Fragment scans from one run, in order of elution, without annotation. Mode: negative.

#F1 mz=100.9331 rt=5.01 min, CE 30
99.9254: 29
100.9331: 1000

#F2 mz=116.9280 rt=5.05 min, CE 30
73.0292: 59
99.0084: 6
99.9254: 33
116.9280: 1000

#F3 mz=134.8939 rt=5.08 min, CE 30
75.0084: 7
93.0010: 12
99.9250: 7
134.8941: 1000

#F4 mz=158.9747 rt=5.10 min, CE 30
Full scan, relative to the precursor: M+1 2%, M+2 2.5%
100.9332: 1000
101.9333: 60
116.9280: 13
158.9749: 34

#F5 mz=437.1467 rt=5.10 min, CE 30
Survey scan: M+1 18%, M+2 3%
78.9590: 8
96.9597: 768
299.0064: 247
300.0106: 14
437.1468: 1000

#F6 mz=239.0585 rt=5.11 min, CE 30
59.0135: 30
91.0216: 60
223.0273: 1000
224.0278: 138

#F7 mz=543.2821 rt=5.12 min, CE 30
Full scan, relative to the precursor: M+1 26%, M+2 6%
61.9879: 7
96.9597: 42
543.2816: 1000

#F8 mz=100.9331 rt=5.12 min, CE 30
99.9254: 28
100.9331: 1000

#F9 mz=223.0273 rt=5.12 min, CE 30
74.9905: 21
109.0294: 11
149.0088: 13
179.0341: 7
206.9954: 11
223.0273: 1000

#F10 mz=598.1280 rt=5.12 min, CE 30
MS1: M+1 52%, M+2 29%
70.0354: 355
89.0245: 381
96.9596: 686
153.0193: 378
171.1024: 328
227.2014: 1000
255.2321: 462
269.2135: 352
270.2149: 370
271.2264: 632
281.1785: 302
311.1681: 487
358.1408: 406
394.3011: 368

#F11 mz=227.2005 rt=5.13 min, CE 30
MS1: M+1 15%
227.2006: 1000
227.2604: 6

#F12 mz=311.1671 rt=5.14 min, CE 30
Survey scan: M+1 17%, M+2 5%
183.0111: 26
311.1671: 1000

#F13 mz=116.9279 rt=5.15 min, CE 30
73.0292: 42
99.9253: 39
116.9280: 1000

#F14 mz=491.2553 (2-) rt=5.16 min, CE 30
113.0239: 53
119.0349: 12
145.0498: 23
152.9951: 34
157.0134: 19
168.0657: 46
171.0058: 35
195.1383: 15
213.1488: 106
231.1588: 121
277.2159: 411
278.2204: 49
279.2309: 26
295.2266: 113
297.2432: 16
397.2206: 117
397.7216: 43
448.3067: 11
470.2498: 1000
470.7514: 495
471.2536: 124
473.2496: 11
491.2609: 163
615.3875: 21
633.3973: 90
634.4046: 38
777.4380: 47
778.4479: 19
779.4287: 11
794.4451: 13
795.4496: 478
796.4526: 191
797.4567: 42
923.4966: 212
924.5002: 121
925.5015: 21

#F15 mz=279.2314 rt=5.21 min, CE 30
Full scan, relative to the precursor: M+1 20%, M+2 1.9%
279.1513: 6
279.2315: 1000
279.3128: 7

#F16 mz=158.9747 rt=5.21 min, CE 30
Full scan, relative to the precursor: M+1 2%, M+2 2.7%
100.9332: 1000
101.9333: 61
116.9281: 11
158.9747: 32

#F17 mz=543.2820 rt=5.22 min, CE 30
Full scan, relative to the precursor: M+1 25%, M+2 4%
61.9880: 6
96.9596: 46
543.2816: 1000

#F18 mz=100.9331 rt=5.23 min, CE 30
99.9254: 29
100.9331: 1000

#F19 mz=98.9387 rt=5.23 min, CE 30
55.0187: 12
71.0135: 6
98.9387: 1000

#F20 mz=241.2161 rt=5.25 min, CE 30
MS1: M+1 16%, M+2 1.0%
241.1518: 5
241.1654: 5
241.2160: 1000
241.2676: 6
241.2810: 8

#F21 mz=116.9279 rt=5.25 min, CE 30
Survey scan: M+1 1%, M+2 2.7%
73.0292: 40
99.9254: 40
116.9280: 1000

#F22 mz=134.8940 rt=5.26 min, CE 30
75.0083: 12
93.0011: 9
99.9258: 8
134.8941: 1000

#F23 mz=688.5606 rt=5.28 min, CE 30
78.9588: 38
96.9595: 18
100.9332: 15
110.9847: 104
116.9279: 15
167.0108: 68
253.2161: 21
255.2318: 996
256.2352: 437
257.2383: 74
279.2318: 192
280.2351: 271
281.2465: 1000
282.2504: 422
283.2607: 72
284.2669: 17
309.3151: 19
355.3185: 25
398.3621: 13
410.3612: 11
423.2497: 29
424.2543: 17
425.2565: 11
449.2652: 21
450.2695: 14
451.2775: 24
452.2831: 15
652.5858: 186
653.5881: 45

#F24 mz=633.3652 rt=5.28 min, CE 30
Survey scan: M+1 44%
96.9597: 527
255.2318: 10
495.2249: 130
496.2258: 19
633.3648: 1000

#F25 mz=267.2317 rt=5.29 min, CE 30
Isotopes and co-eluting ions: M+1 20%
96.9598: 7
267.2316: 1000

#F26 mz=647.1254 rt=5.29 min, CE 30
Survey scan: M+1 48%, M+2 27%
96.9594: 1000
156.9197: 141
244.2897: 159

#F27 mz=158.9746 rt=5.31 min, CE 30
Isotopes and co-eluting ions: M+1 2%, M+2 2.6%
100.9332: 1000
101.9333: 60
116.9281: 13
158.9749: 34

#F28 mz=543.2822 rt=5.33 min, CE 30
96.9597: 22
225.2214: 98
271.2266: 1000
272.2299: 44
543.2819: 567

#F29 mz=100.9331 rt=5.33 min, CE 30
99.9254: 26
100.9332: 1000

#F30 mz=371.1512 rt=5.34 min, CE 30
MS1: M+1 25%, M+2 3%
100.9331: 1000
101.9332: 65
325.3098: 22

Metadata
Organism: Medicago sativa (alfalfa silage)
Acquired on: Thermo Orbitrap Exploris 120
Sample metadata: method: negative mode; material: alfalfa silage; treatment: Lactiplantibacillus plantarum BX62 inoculation; chromatography: Reversed phase; Phenomenex Kinetex HILIC (50 x 2.1 mm, 2.6 μm); sample source: BX62 Silage; factor: BX62 inoculation
Study: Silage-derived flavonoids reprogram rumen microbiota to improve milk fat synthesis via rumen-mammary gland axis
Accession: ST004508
